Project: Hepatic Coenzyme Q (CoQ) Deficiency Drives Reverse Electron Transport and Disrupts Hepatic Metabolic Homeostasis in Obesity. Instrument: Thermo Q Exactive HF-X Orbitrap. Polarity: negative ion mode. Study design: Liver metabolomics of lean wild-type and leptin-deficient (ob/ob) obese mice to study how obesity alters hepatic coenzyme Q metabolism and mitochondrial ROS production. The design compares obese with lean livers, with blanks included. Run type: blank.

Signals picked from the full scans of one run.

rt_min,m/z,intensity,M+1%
9.46,274.879,2.3e5,-
9.46,352.856,1.4e5,26
9.46,350.861,1.3e5,-
9.48,134.895,1.2e5,-
9.48,196.904,1.1e5,17
9.48,176.895,7.1e4,-
9.50,194.906,9.1e6,-
9.50,116.929,6.5e6,-
9.50,195.906,1.5e6,8
9.50,117.929,7.2e5,7
9.50,236.953,6.6e5,2
9.50,192.912,4.8e5,-
9.50,114.934,3.3e5,-
9.50,273.883,2.6e5,9
9.50,118.927,1.8e5,-
9.50,82.030,1.1e5,-
9.50,276.875,9.2e4,21
9.50,144.916,5.9e4,-
9.53,314.930,9.9e4,22
9.53,237.953,9.5e4,11
9.53,270.889,6.7e4,-
9.69,179.038,7.8e4,-
9.71,100.986,1.6e5,-
9.71,103.957,1.3e5,-
9.85,154.948,6.2e5,-
9.85,162.960,1.9e5,-
9.85,95.980,1.2e5,-
10.07,132.868,1.9e5,-
10.34,132.868,2.2e5,-
10.34,82.030,9.3e4,-
10.34,99.926,7.0e4,-
10.55,146.966,8.3e4,-
10.67,90.971,1.5e5,-
10.72,112.923,1.0e5,-
11.08,134.865,2.5e5,-
11.08,112.923,1.3e5,-
11.08,114.902,8.2e4,-
11.08,158.911,7.8e4,-
11.10,132.868,4.4e5,-
11.17,158.911,8.1e4,-
11.20,121.030,1.3e5,-
11.20,136.863,1.2e5,-
11.24,82.030,9.6e4,-
11.27,90.971,1.4e5,-
11.27,103.957,1.2e5,-
11.49,117.929,1.0e5,-
11.49,82.030,9.2e4,-
11.59,90.971,1.4e5,-
11.69,132.868,2.9e5,-
11.71,179.038,6.7e4,-
11.82,95.980,1.3e5,-
11.82,112.923,1.2e5,-
11.99,132.868,3.9e5,-
11.99,95.980,1.2e5,-
11.99,103.957,1.2e5,-
12.14,101.061,2.0e5,-
12.14,203.835,5.9e4,-
12.16,90.971,1.7e5,-
12.21,121.030,1.5e5,-
12.21,112.923,1.3e5,-
12.21,134.866,1.2e5,-
12.21,82.030,9.7e4,-
12.21,223.799,6.4e4,-
12.32,117.929,9.0e4,-
12.46,174.955,2.0e5,-
12.46,99.926,6.6e4,-
12.53,100.986,1.1e5,-
12.60,121.030,1.2e5,-
12.69,132.868,4.7e5,-
12.69,100.986,1.0e5,-
12.69,158.909,6.1e4,-
12.71,299.006,2.5e5,9
12.73,381.009,7.7e4,12
12.76,156.912,3.4e5,-
12.76,112.923,1.9e5,-
12.76,232.764,6.5e4,-
12.82,158.911,1.1e5,-
12.82,117.019,6.5e4,-
12.85,114.921,8.1e4,-
12.85,114.902,7.7e4,-
12.88,98.972,6.9e5,-
12.88,176.949,5.2e5,-
12.88,178.945,3.8e5,-
12.88,238.912,3.8e5,-
12.88,236.916,3.7e5,-
12.88,234.921,2.5e5,-
12.88,90.971,2.4e5,-
12.88,96.976,2.2e5,-
12.88,180.957,1.4e5,4
12.88,296.937,8.5e4,-
12.88,180.941,8.5e4,-
12.88,240.908,8.5e4,-
12.88,294.942,8.0e4,-
12.88,156.943,6.2e4,-
12.90,100.986,1.5e5,-
12.90,240.871,1.2e5,-
12.90,95.980,1.0e5,-
12.90,238.870,1.0e5,-
12.90,237.871,8.0e4,-
12.90,234.872,6.9e4,-
12.94,96.960,2.2e5,-
12.97,143.916,2.8e5,-
13.00,194.906,3.8e6,-
13.00,116.929,2.5e6,-
13.00,195.906,6.1e5,8
13.00,272.883,6.0e5,-
13.00,117.929,2.8e5,8
13.00,192.912,1.9e5,-
13.00,236.953,1.9e5,-
13.00,99.926,1.3e5,-
13.00,114.934,1.1e5,-
13.00,273.883,1.0e5,8
13.00,196.902,7.7e4,-
13.00,350.861,7.5e4,24
13.00,118.927,6.5e4,-
13.12,82.030,9.6e4,-
13.26,132.868,2.3e5,-
13.31,188.940,8.9e4,-
13.34,95.980,1.7e5,-
13.34,100.986,1.5e5,-
13.34,82.030,9.7e4,-
13.46,136.863,9.9e4,-
13.46,158.911,8.4e4,-
13.50,134.866,7.8e4,-
13.66,158.910,9.0e4,-
13.80,132.868,4.8e5,-
13.80,121.030,1.4e5,-
13.82,76.970,5.0e5,-
13.82,98.972,2.3e5,-
13.82,114.902,1.2e5,-
13.82,82.030,9.7e4,-
13.91,132.868,4.7e5,-
13.91,176.984,1.3e5,-
13.91,96.977,1.2e5,-
13.91,103.957,1.1e5,-
13.91,179.038,9.2e4,-
13.91,304.918,8.2e4,-
13.91,362.960,7.7e4,-
14.00,112.923,1.6e5,-
14.07,100.986,1.5e5,-
14.24,112.923,1.7e5,-
14.24,82.030,1.3e5,-
14.24,176.984,1.3e5,-
14.24,156.944,6.0e4,-
14.27,96.977,1.1e5,-
14.36,82.030,9.6e4,-
14.41,114.902,1.4e5,-
14.48,82.030,1.1e5,-
14.48,223.799,7.3e4,-
14.57,204.971,1.8e5,-
14.57,100.986,1.3e5,-
14.57,103.957,1.2e5,-
14.60,132.868,5.4e5,-
14.60,101.061,2.1e5,-
14.62,123.902,3.0e5,-
14.62,147.947,2.1e5,-
14.62,121.030,1.5e5,-
14.62,179.038,8.3e4,-
14.62,205.833,7.0e4,-
14.62,264.926,6.9e4,-
14.62,230.766,6.0e4,-
14.64,247.843,3.3e5,3
14.64,112.923,1.8e5,-
14.64,346.929,9.4e4,-
14.64,203.835,7.4e4,-
14.64,87.045,6.9e4,-
14.64,105.955,6.2e4,-
14.73,132.868,5.9e5,-
14.73,245.845,3.3e5,-
14.73,134.865,3.1e5,-
14.73,98.972,2.5e5,-
14.73,95.980,1.8e5,-
14.73,280.957,1.6e5,-
14.73,322.967,1.3e5,-
14.73,232.764,8.8e4,-
14.73,221.801,6.5e4,-
14.73,234.762,6.1e4,-
14.76,114.902,1.6e5,-
14.76,136.863,1.5e5,-
14.76,103.957,1.3e5,-
14.76,116.900,6.7e4,-
14.85,112.923,1.7e5,-
14.85,134.866,1.4e5,-
15.08,147.947,2.2e5,-
15.19,198.954,1.1e5,-
15.21,240.964,1.9e5,8
15.21,121.030,1.5e5,-
15.30,143.916,1.5e5,-
15.30,179.038,8.2e4,-
15.32,96.976,1.5e5,-
15.44,112.923,2.0e5,-
15.46,217.003,9.3e6,7
15.46,132.868,5.4e5,-
15.46,299.006,4.7e5,8
15.46,98.972,3.8e5,-
15.46,156.912,3.6e5,-
15.46,374.992,2.0e5,13
15.46,220.996,1.9e5,6
15.46,332.982,1.3e5,11
15.46,158.911,1.2e5,-
